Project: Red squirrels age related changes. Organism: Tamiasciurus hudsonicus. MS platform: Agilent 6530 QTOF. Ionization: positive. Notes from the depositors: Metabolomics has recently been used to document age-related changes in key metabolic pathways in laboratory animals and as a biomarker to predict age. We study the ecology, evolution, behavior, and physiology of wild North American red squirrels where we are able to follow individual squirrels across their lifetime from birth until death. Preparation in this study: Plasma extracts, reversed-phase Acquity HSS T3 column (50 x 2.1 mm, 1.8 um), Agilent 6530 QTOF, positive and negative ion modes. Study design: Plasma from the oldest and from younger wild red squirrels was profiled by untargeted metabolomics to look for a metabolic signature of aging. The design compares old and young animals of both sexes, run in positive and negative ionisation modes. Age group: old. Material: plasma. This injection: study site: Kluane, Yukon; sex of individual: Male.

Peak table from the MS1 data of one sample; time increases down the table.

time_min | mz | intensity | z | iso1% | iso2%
28.80 | 688.565 | 3.6e3 | - | - | -
28.81 | 654.569 | 3.1e3 | 1 | 55 | -
28.82 | 928.817 | 3.4e3 | - | - | -
28.85 | 674.587 | 5.7e3 | - | - | -
28.85 | 934.739 | 3.5e3 | 1 | 53 | -
28.86 | 371.358 | 2.8e3 | - | - | -
28.86 | 167.067 | 2.7e3 | - | - | -
28.88 | 933.741 | 5.6e3 | - | - | -
28.90 | 214.988 | 2.7e3 | - | - | -
28.94 | 928.818 | 3.7e3 | - | - | -
28.94 | 934.744 | 2.8e3 | - | - | -
28.95 | 829.715 | 6.8e3 | 1 | 54 | 21
28.95 | 167.069 | 3.0e3 | - | - | -
28.96 | 629.551 | 2.7e3 | 1 | 45 | -
28.98 | 893.730 | 3.5e3 | - | - | -
28.99 | 927.793 | 2.9e3 | - | - | -
29.09 | 896.733 | 3.3e3 | - | - | -
29.12 | 182.974 | 5.3e3 | - | - | -
29.16 | 371.356 | 3.1e3 | - | - | -
29.17 | 894.716 | 4.3e3 | - | - | -
29.17 | 694.649 | 3.4e3 | - | - | -
29.18 | 290.926 | 2.7e3 | - | - | -
29.19 | 735.586 | 3.3e3 | 1 | 50 | -
29.21 | 185.113 | 2.6e3 | - | - | -
29.26 | 694.626 | 3.7e3 | - | - | -
29.29 | 680.608 | 7.4e3 | 1 | 57 | 21
29.30 | 708.616 | 4.5e3 | - | - | -
29.30 | 709.610 | 2.8e3 | - | - | -
29.34 | 870.698 | 7.2e3 | 1 | 74 | -
29.37 | 901.776 | 4.9e3 | - | - | -
29.40 | 629.549 | 5.1e3 | 1 | 38 | -
29.42 | 935.738 | 3.0e3 | - | - | -
29.44 | 956.751 | 3.3e3 | - | - | -
29.49 | 703.566 | 4.6e3 | 1 | 52 | 20
29.53 | 928.798 | 2.9e3 | - | - | -
29.57 | 723.734 | 2.7e3 | - | - | -
29.58 | 633.638 | 8.4e3 | 1 | 25 | -
29.60 | 632.636 | 1.8e4 | - | - | -
